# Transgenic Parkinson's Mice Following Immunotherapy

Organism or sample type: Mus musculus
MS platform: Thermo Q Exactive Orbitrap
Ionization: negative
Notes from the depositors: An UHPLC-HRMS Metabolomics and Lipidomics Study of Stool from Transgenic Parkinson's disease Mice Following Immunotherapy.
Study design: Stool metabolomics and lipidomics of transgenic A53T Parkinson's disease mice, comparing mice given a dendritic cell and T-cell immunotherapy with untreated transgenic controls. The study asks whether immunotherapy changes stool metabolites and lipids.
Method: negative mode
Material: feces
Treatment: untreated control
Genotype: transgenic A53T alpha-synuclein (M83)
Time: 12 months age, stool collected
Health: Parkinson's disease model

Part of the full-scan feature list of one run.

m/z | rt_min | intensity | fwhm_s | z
832.569 | 13.34 | 1.7e4 | 24 | -
792.673 | 13.34 | 4.3e4 | 10 | 1
675.151 | 13.34 | 1.4e4 | 139 | -
248.974 | 13.36 | 4.9e4 | 48 | -
678.090 | 13.36 | 2.1e4 | 148 | -
248.994 | 13.37 | 1.6e4 | 7 | -
248.936 | 13.37 | 1.3e4 | 7 | -
706.581 | 13.39 | 3.5e4 | 94 | -
768.711 | 13.40 | 1.7e4 | 9 | -
668.069 | 13.41 | 1.4e4 | 146 | -
650.519 | 13.42 | 2.4e4 | 107 | -
836.698 | 13.43 | 2.9e4 | 9 | 1
657.141 | 13.45 | 6.7e4 | 166 | -
249.004 | 13.48 | 2.4e4 | 7 | -
698.035 | 13.50 | 1.7e4 | 185 | -
751.097 | 13.50 | 1.5e4 | 202 | -
484.251 | 13.52 | 1.5e4 | 133 | -
248.922 | 13.53 | 2.2e4 | 7 | -
733.150 | 13.53 | 1.9e4 | 127 | -
767.111 | 13.53 | 1.8e4 | 104 | -
304.915 | 13.53 | 1.5e4 | 202 | -
709.113 | 13.53 | 3.0e4 | 144 | -
401.123 | 13.53 | 1.4e4 | 6 | -
683.016 | 13.53 | 1.4e4 | 93 | -
672.161 | 13.54 | 1.4e4 | 116 | -
1017.811 | 13.57 | 2.6e4 | 9 | 1
649.515 | 13.58 | 5.5e4 | 114 | -
384.853 | 13.58 | 1.8e4 | 10 | -
1016.808 | 13.59 | 3.5e4 | 9 | -
966.791 | 13.61 | 2.8e4 | 9 | -
683.175 | 13.61 | 1.7e4 | 165 | -
680.087 | 13.63 | 1.9e4 | 158 | -
520.975 | 13.63 | 1.3e4 | 20 | -
967.794 | 13.65 | 1.8e4 | 7 | -
992.807 | 13.66 | 1.4e4 | 10 | -
248.928 | 13.67 | 1.7e4 | 13 | -
385.007 | 13.67 | 1.3e4 | 6 | -
605.072 | 13.68 | 1.6e4 | 148 | -
617.091 | 13.69 | 1.9e4 | 154 | -
602.082 | 13.69 | 1.4e4 | 246 | -
609.165 | 13.70 | 1.3e4 | 53 | -
521.031 | 13.70 | 1.4e4 | 3 | -
249.001 | 13.71 | 2.7e4 | 5 | -
385.013 | 13.71 | 1.8e4 | 5 | -
248.923 | 13.77 | 1.9e4 | 11 | -
850.714 | 13.77 | 1.3e4 | 7 | -
782.727 | 13.78 | 1.3e4 | 6 | -
401.124 | 13.81 | 1.4e4 | 14 | -
248.982 | 13.81 | 1.3e4 | 14 | -
248.994 | 13.82 | 1.8e4 | 9 | -
248.930 | 13.82 | 1.3e4 | 7 | -
248.924 | 13.83 | 2.4e4 | 4 | -
384.865 | 13.83 | 1.6e4 | 5 | -
520.800 | 13.83 | 1.4e4 | 6 | -
750.701 | 13.83 | 1.3e4 | 5 | -
249.002 | 13.84 | 3.1e4 | 3 | -
227.015 | 13.84 | 1.3e4 | 3 | -
997.787 | 13.85 | 1.4e4 | 10 | 1
958.791 | 13.94 | 1.3e4 | 5 | -
248.999 | 13.95 | 2.4e4 | 6 | -
385.010 | 13.95 | 1.6e4 | 6 | -
964.808 | 13.95 | 1.3e4 | 114 | -
248.920 | 13.99 | 3.3e4 | 3 | -
384.858 | 13.99 | 2.2e4 | 3 | -
520.788 | 13.99 | 1.6e4 | 3 | -
226.944 | 13.99 | 1.3e4 | 3 | -
683.014 | 14.01 | 1.3e4 | 118 | -
820.702 | 14.02 | 1.7e4 | 8 | -
752.715 | 14.05 | 2.0e4 | 10 | -
1351.943 | 14.06 | 3.7e4 | 8 | -
1352.946 | 14.08 | 2.6e4 | 9 | -
675.468 | 14.09 | 5.1e4 | 8 | 2
873.613 | 14.09 | 2.7e4 | 20 | -
796.742 | 14.10 | 1.9e4 | 10 | 1
248.996 | 14.11 | 2.8e4 | 8 | -
248.918 | 14.11 | 2.1e4 | 11 | -
1353.949 | 14.11 | 1.3e4 | 7 | -
248.922 | 14.12 | 2.5e4 | 3 | -
1044.839 | 14.15 | 2.4e4 | 8 | 1
874.616 | 14.15 | 1.8e4 | 21 | -
248.982 | 14.15 | 1.3e4 | 6 | -
805.626 | 14.19 | 2.4e4 | 19 | -
994.824 | 14.20 | 3.1e4 | 8 | 1
806.627 | 14.21 | 1.6e4 | 17 | -
407.170 | 14.23 | 1.5e4 | 174 | -
385.017 | 14.29 | 1.3e4 | 4 | -
766.731 | 14.30 | 1.4e4 | 8 | -
248.918 | 14.34 | 2.4e4 | 7 | -
249.003 | 14.34 | 2.1e4 | 8 | -
384.853 | 14.35 | 1.7e4 | 3 | -
248.997 | 14.38 | 1.6e4 | 2 | -
337.206 | 14.40 | 1.3e4 | 54 | -
249.004 | 14.43 | 1.3e4 | 5 | -
385.952 | 14.44 | 1.6e4 | 142 | -
656.933 | 14.46 | 1.3e4 | 7 | -
665.846 | 14.47 | 1.4e4 | 16 | -
770.867 | 14.47 | 1.3e4 | 12 | -
248.940 | 14.49 | 1.3e4 | 16 | -
930.842 | 14.49 | 1.3e4 | 20 | -
624.871 | 14.49 | 1.3e4 | 82 | -
1059.800 | 14.50 | 1.3e4 | 4 | -
640.913 | 14.50 | 1.5e4 | 7 | -
567.903 | 14.50 | 1.4e4 | 53 | -
248.926 | 14.51 | 1.5e4 | 9 | -
416.874 | 14.53 | 1.5e4 | 16 | -
780.747 | 14.58 | 2.4e4 | 9 | 1
248.999 | 14.58 | 1.9e4 | 12 | -
824.775 | 14.67 | 1.7e4 | 6 | -
249.001 | 14.72 | 2.2e4 | 7 | -
384.866 | 14.73 | 1.4e4 | 5 | -
226.969 | 14.75 | 1.4e4 | 43 | -
308.917 | 14.77 | 1.3e4 | 37 | -
248.998 | 14.81 | 2.2e4 | 9 | -
384.862 | 14.89 | 1.4e4 | 4 | -
248.922 | 14.96 | 2.2e4 | 12 | -
808.779 | 15.04 | 1.8e4 | 10 | 1
248.918 | 15.07 | 1.7e4 | 8 | -
249.003 | 15.16 | 2.2e4 | 15 | -
248.923 | 15.16 | 1.9e4 | 8 | -
248.995 | 15.16 | 1.7e4 | 4 | -
384.864 | 15.16 | 1.4e4 | 4 | -
277.145 | 15.16 | 1.3e4 | 261 | -
1317.962 | 15.18 | 1.5e4 | 8 | -
1318.965 | 15.21 | 1.3e4 | 6 | -
248.999 | 15.26 | 2.3e4 | 6 | -
693.499 | 15.30 | 1.5e4 | 7 | -
1388.004 | 15.30 | 1.4e4 | 7 | -
694.002 | 15.33 | 1.4e4 | 8 | -
1122.773 | 15.35 | 1.3e4 | 19 | -
878.668 | 15.35 | 1.4e4 | 15 | -
248.996 | 15.39 | 1.4e4 | 4 | -
877.666 | 15.41 | 2.1e4 | 17 | -
1372.009 | 15.48 | 1.8e4 | 8 | 1
685.502 | 15.50 | 1.6e4 | 7 | -
1345.994 | 15.51 | 1.3e4 | 6 | 1
248.998 | 15.57 | 1.4e4 | 3 | -
248.920 | 15.62 | 2.0e4 | 11 | -
248.995 | 15.63 | 1.4e4 | 4 | -
249.004 | 15.78 | 1.8e4 | 19 | -
248.999 | 15.79 | 2.0e4 | 8 | -
919.712 | 15.83 | 2.7e4 | 15 | 1
249.001 | 16.09 | 1.5e4 | 8 | -
248.918 | 16.09 | 1.5e4 | 3 | -
248.922 | 16.13 | 1.9e4 | 6 | -
249.002 | 16.24 | 2.1e4 | 16 | -
988.797 | 16.28 | 1.5e4 | 128 | -
987.797 | 16.29 | 1.5e4 | 48 | -
455.251 | 16.35 | 1.4e4 | 4 | -
226.990 | 16.40 | 1.3e4 | 34 | -
315.182 | 16.42 | 1.3e4 | 105 | -
248.999 | 16.45 | 1.4e4 | 6 | -
896.820 | 16.55 | 1.3e4 | 21 | -
248.920 | 16.57 | 1.8e4 | 4 | -
443.899 | 16.68 | 1.3e4 | 142 | -
645.217 | 16.78 | 1.3e4 | 115 | -
715.848 | 16.79 | 1.3e4 | 75 | -
248.920 | 16.81 | 1.8e4 | 15 | -
876.824 | 16.81 | 1.4e4 | 153 | -
248.995 | 16.85 | 1.4e4 | 11 | -
248.924 | 16.86 | 1.4e4 | 13 | -
661.012 | 17.01 | 1.4e4 | 54 | -
999.866 | 17.05 | 1.4e4 | 8 | 1
248.919 | 17.14 | 1.8e4 | 8 | -
249.000 | 17.14 | 1.5e4 | 8 | -
934.785 | 17.20 | 1.3e4 | 17 | -
248.920 | 17.40 | 1.7e4 | 14 | -
248.925 | 17.45 | 1.6e4 | 3 | -
920.808 | 17.65 | 1.3e4 | 80 | -
